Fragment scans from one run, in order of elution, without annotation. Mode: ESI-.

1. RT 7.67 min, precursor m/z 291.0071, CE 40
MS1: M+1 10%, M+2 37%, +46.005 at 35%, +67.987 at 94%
(78.958, 38)
(79.956, 45)
(112.984, 80)
(116.995, 26)
(166.992, 89)
(174.955, 26)
(186.998, 100)
(202.992, 29)
(204.989, 39)
(207.004, 46)
(250.993, 43)
(270.978, 33)

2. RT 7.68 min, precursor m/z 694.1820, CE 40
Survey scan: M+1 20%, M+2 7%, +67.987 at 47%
(58.031, 4)
(78.958, 9)
(86.867, 3)
(91.983, 3)
(97.100, 3)
(112.984, 28)
(127.955, 3)
(144.182, 4)
(180.972, 6)
(198.108, 3)
(218.827, 15)
(218.851, 18)
(225.186, 100)
(366.921, 4)
(422.230, 31)
(438.343, 4)
(473.442, 4)
(490.219, 44)
(518.462, 4)

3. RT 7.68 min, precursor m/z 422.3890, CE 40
(78.958, 4)
(214.048, 2)
(225.186, 100)
(226.189, 5)

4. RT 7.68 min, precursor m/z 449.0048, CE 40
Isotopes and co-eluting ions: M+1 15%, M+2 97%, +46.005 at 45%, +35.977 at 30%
(78.958, 36)
(240.989, 53)
(281.248, 57)
(309.242, 33)
(340.987, 41)
(408.993, 45)
(428.993, 40)
(449.005, 100)

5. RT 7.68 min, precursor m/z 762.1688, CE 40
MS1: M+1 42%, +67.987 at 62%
(71.059, 9)
(112.984, 48)
(218.825, 57)
(218.852, 29)
(225.185, 100)
(422.233, 29)
(490.217, 51)

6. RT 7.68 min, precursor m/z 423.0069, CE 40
(78.958, 5)
(214.048, 3)
(225.186, 100)
(226.189, 26)

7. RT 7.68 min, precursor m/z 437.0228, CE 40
(52.946, 10)
(78.958, 22)
(110.984, 10)
(146.961, 11)
(152.994, 12)
(164.926, 23)
(174.954, 11)
(180.083, 9)
(219.165, 77)
(225.185, 16)
(252.990, 17)
(266.987, 10)
(268.236, 16)
(269.212, 100)
(288.991, 9)
(307.308, 9)
(397.004, 11)
(428.197, 11)

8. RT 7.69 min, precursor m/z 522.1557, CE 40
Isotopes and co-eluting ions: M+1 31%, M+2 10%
(78.958, 100)
(99.925, 15)
(112.079, 8)
(112.985, 32)
(113.988, 14)
(115.919, 8)
(141.959, 12)
(152.995, 67)
(178.884, 19)
(179.892, 18)
(180.898, 8)
(196.894, 22)
(225.186, 38)
(235.918, 9)
(462.115, 12)
(486.137, 15)
(522.156, 87)

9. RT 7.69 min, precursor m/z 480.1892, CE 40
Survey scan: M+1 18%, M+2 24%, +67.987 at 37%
(52.006, 3)
(78.081, 3)
(78.958, 15)
(115.843, 3)
(152.995, 16)
(214.048, 4)
(220.877, 17)
(225.185, 100)
(283.144, 3)
(283.229, 10)
(379.193, 5)
(398.198, 3)
(422.231, 31)
(425.342, 3)
(480.187, 24)

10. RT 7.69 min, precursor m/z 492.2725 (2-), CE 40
(78.958, 31)
(122.631, 8)
(152.995, 44)
(160.051, 8)
(218.293, 25)
(218.344, 8)
(218.818, 8)
(218.839, 44)
(218.864, 33)
(225.185, 88)
(226.189, 58)
(227.194, 88)
(267.233, 65)
(303.450, 11)
(318.575, 9)
(369.580, 9)
(397.677, 7)
(424.237, 100)
(522.590, 8)
(671.194, 9)

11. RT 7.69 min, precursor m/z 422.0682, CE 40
(78.958, 3)
(225.186, 100)

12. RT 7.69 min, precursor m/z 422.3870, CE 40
(78.958, 3)
(214.048, 2)
(225.186, 100)
(226.188, 5)

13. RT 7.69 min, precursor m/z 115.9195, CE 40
(99.925, 33)
(100.925, 1)
(115.920, 100)

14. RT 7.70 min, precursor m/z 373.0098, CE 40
(79.948, 28)
(146.960, 91)
(174.956, 100)
(228.989, 60)
(248.994, 60)
(266.986, 33)
(269.002, 52)
(304.914, 77)
(339.337, 33)
(352.990, 42)

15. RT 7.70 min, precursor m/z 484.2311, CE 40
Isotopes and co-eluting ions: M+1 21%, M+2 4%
(78.958, 100)
(96.968, 7)
(484.231, 45)

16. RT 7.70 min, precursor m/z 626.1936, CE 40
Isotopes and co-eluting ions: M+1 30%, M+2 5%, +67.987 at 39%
(78.958, 6)
(112.984, 13)
(196.037, 2)
(214.049, 2)
(218.843, 7)
(218.868, 4)
(225.160, 3)
(225.185, 100)
(225.212, 2)
(226.188, 3)
(422.231, 52)
(490.217, 20)

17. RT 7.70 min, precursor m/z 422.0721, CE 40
(78.958, 4)
(214.048, 2)
(225.186, 100)
(226.188, 3)

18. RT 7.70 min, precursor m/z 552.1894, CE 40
(78.958, 100)
(96.968, 4)
(111.992, 4)
(152.995, 4)
(164.927, 9)
(196.038, 10)
(198.862, 4)
(298.002, 13)
(345.115, 9)
(389.108, 4)
(484.231, 30)
(506.183, 21)

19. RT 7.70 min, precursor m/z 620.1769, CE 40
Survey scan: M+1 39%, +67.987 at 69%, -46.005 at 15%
(78.958, 100)
(114.058, 12)
(152.995, 22)
(164.926, 25)
(174.955, 14)
(181.157, 12)
(190.105, 12)
(196.037, 25)
(219.147, 98)
(229.143, 12)
(230.840, 12)
(297.999, 14)
(345.113, 18)
(422.954, 15)
(506.186, 58)
(574.166, 13)

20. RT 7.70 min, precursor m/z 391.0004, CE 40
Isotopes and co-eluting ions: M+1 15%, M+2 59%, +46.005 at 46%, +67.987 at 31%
(82.119, 43)
(216.989, 46)
(266.987, 100)
(301.027, 61)
(350.990, 68)
(370.992, 61)
(373.356, 41)
(388.468, 40)

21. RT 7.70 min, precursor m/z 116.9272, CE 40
(99.925, 18)
(100.925, 3)
(116.928, 100)

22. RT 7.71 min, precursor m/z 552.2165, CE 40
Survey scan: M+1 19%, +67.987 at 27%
(78.958, 100)
(96.968, 7)
(161.151, 5)
(164.926, 17)
(182.841, 5)
(196.037, 15)
(217.975, 60)
(298.001, 16)
(345.114, 8)
(484.231, 36)
(506.183, 29)

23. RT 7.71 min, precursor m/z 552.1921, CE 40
(78.958, 100)
(164.927, 15)
(196.037, 10)
(219.794, 15)
(219.820, 20)
(298.000, 12)
(345.114, 10)
(484.230, 40)
(506.183, 31)
(515.041, 6)

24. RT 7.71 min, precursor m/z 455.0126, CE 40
(112.984, 100)
(290.986, 98)
(374.988, 54)
(392.134, 57)

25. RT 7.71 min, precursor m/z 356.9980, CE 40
(78.958, 12)
(106.932, 8)
(119.047, 8)
(145.027, 9)
(200.998, 10)
(218.000, 100)
(222.998, 9)
(229.008, 8)
(237.757, 8)
(266.987, 10)
(268.984, 14)
(283.814, 9)
(290.985, 13)
(296.998, 16)
(316.984, 18)
(336.988, 16)

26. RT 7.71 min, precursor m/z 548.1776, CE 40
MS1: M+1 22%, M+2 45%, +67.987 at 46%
(59.069, 14)
(196.981, 13)
(217.973, 42)
(218.008, 23)
(224.848, 29)
(224.871, 16)
(225.186, 100)
(225.911, 14)
(270.097, 15)
(449.399, 14)
(480.192, 61)

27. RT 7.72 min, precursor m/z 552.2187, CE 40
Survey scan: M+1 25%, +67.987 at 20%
(78.907, 6)
(78.958, 100)
(96.969, 9)
(107.047, 6)
(159.985, 5)
(164.926, 16)
(196.038, 16)
(214.952, 5)
(219.039, 48)
(298.003, 12)
(312.798, 5)
(327.990, 7)
(345.115, 7)
(484.231, 40)
(506.182, 26)
(527.060, 6)

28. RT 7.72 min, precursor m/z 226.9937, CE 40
(70.998, 9)
(86.992, 11)
(92.995, 7)
(102.988, 16)
(105.082, 5)
(114.987, 18)
(116.994, 5)
(130.982, 95)
(131.983, 6)
(142.991, 17)
(158.978, 100)
(159.006, 7)
(162.998, 14)
(178.992, 12)
(186.999, 8)
(206.988, 11)
(226.993, 9)

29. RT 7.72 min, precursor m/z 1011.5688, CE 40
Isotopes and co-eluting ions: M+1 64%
(78.958, 75)
(105.892, 4)
(107.103, 3)
(130.943, 4)
(139.955, 3)
(152.188, 4)
(152.995, 100)
(188.016, 5)
(253.216, 23)
(267.234, 27)
(321.309, 4)
(457.150, 4)
(546.284, 11)
(560.299, 14)
(648.882, 5)
(806.530, 5)
(905.654, 5)
(1011.573, 41)

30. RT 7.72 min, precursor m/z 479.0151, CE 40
(57.999, 11)
(59.013, 13)
(105.859, 13)
(106.141, 13)
(206.897, 50)
(218.904, 100)
(225.185, 21)
(274.885, 23)
(281.213, 25)
(404.253, 14)

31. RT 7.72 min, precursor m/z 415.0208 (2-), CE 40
(59.917, 31)
(63.538, 35)
(174.128, 37)
(218.860, 33)
(218.910, 100)
(224.860, 48)
(267.001, 37)
(314.987, 54)
(374.989, 34)
(394.995, 36)

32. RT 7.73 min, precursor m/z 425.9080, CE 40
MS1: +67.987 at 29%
(118.864, 12)
(199.170, 21)
(219.070, 100)
(221.947, 18)
(225.185, 15)
(226.189, 38)
(227.196, 20)
(228.203, 17)
(264.058, 13)
(264.912, 16)
(286.736, 12)
(306.201, 11)

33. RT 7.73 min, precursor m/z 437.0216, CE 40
(78.958, 19)
(110.984, 12)
(164.927, 29)
(174.956, 16)
(225.187, 15)
(232.915, 17)
(268.236, 21)
(269.213, 100)
(376.983, 20)

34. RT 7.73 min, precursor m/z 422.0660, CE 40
(78.958, 4)
(214.048, 2)
(225.186, 100)
(226.188, 3)

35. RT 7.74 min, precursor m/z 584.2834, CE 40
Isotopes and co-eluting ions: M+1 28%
(59.985, 3)
(78.958, 22)
(101.852, 2)
(140.011, 4)
(146.960, 3)
(152.995, 14)
(171.007, 3)
(174.955, 7)
(175.960, 3)
(196.037, 12)
(221.984, 10)
(225.185, 100)
(226.187, 3)
(422.232, 41)
(454.752, 3)
(584.284, 35)

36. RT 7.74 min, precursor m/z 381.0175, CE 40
(78.958, 62)
(152.995, 91)
(219.209, 33)
(219.254, 46)
(224.847, 45)
(244.890, 35)
(263.324, 28)
(300.991, 31)
(340.986, 100)
(360.992, 37)

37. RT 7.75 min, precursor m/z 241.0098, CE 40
(55.977, 11)
(59.013, 24)
(69.048, 12)
(104.953, 100)
(110.975, 55)
(145.055, 12)
(154.992, 42)
(161.814, 15)
(200.997, 13)
(220.983, 34)
(221.005, 16)

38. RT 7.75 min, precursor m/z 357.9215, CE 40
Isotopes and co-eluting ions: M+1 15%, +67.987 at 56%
(107.076, 56)
(180.962, 63)
(221.944, 100)
(264.991, 54)
(302.348, 55)
(342.965, 57)

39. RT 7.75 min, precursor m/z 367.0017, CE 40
(171.102, 100)
(198.997, 23)
(199.169, 39)
(220.012, 35)
(220.039, 68)
(306.983, 18)
(346.995, 28)

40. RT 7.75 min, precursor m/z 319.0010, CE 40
(112.984, 49)
(114.989, 37)
(116.995, 14)
(136.894, 12)
(194.987, 14)
(214.993, 23)
(218.782, 100)
(259.000, 12)
(278.987, 42)
(279.758, 12)
(298.992, 41)
(318.999, 34)

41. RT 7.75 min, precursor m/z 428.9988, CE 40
(78.958, 14)
(115.014, 15)
(199.170, 17)
(200.173, 21)
(219.171, 100)
(276.990, 15)
(388.985, 15)
(428.995, 41)

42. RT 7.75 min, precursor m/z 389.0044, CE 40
(138.889, 46)
(219.152, 87)
(219.198, 69)
(224.845, 100)
(225.151, 41)
(274.884, 50)
(348.997, 43)
(368.989, 58)

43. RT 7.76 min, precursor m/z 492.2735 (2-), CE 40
(78.958, 44)
(152.995, 88)
(218.104, 12)
(220.731, 61)
(225.186, 20)
(226.188, 17)
(227.201, 85)
(267.233, 100)
(424.243, 27)
(492.276, 81)
(504.407, 15)
(562.075, 17)

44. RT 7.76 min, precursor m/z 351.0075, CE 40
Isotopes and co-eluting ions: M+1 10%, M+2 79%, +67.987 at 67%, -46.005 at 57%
(103.035, 23)
(125.025, 22)
(190.922, 23)
(221.210, 100)
(247.001, 29)
(290.987, 47)
(330.980, 26)

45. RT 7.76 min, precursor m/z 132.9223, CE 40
(100.932, 5)
(115.919, 100)
(116.920, 9)
(117.917, 6)
(132.922, 10)

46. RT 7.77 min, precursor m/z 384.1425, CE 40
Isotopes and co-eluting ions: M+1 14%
(78.958, 4)
(112.984, 100)
(113.009, 2)
(125.096, 12)
(180.972, 15)
(187.097, 11)
(248.960, 13)
(384.142, 16)

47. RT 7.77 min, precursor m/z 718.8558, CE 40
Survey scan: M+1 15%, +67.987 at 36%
(112.984, 10)
(146.960, 44)
(174.955, 100)
(242.944, 28)
(310.933, 27)
(378.918, 33)
(580.509, 10)
(650.551, 10)

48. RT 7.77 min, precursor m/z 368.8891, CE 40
(78.958, 15)
(134.036, 10)
(136.932, 15)
(138.114, 6)
(146.960, 8)
(164.926, 44)
(171.102, 100)
(172.106, 7)
(174.956, 12)
(232.914, 13)
(318.050, 6)
(328.987, 19)
(337.131, 16)
(348.994, 9)

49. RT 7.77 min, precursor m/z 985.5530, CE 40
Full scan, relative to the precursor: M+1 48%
(78.958, 74)
(94.030, 4)
(96.968, 8)
(103.021, 4)
(152.995, 100)
(218.213, 16)
(218.240, 21)
(227.201, 33)
(231.829, 3)
(267.233, 24)
(373.896, 4)
(520.264, 20)
(560.299, 10)
(985.555, 33)

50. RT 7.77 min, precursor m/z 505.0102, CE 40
(64.983, 20)
(78.958, 44)
(84.932, 20)
(146.960, 28)
(152.995, 69)
(164.926, 57)
(174.956, 27)
(177.151, 20)
(214.953, 21)
(240.158, 22)
(245.072, 19)
(253.218, 100)
(257.722, 19)
(267.233, 78)
(300.901, 23)

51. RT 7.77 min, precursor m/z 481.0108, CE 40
(78.958, 100)
(80.883, 60)
(123.038, 70)
(253.217, 96)
(283.229, 86)
(422.699, 64)
(460.998, 92)

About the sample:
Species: Edwardsiella tarda
Acquired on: Agilent 6470A
Sample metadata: time: 5 h; material: Bacterial cells; treatment: exogenous L-arginine; strain: ATCC 15947; medium: M9 minimal medium; chromatography: Normal phase; Agilent ZORBAX Eclipse Plus C18 (100 x 2.1 mm, 3.5 µm)
Data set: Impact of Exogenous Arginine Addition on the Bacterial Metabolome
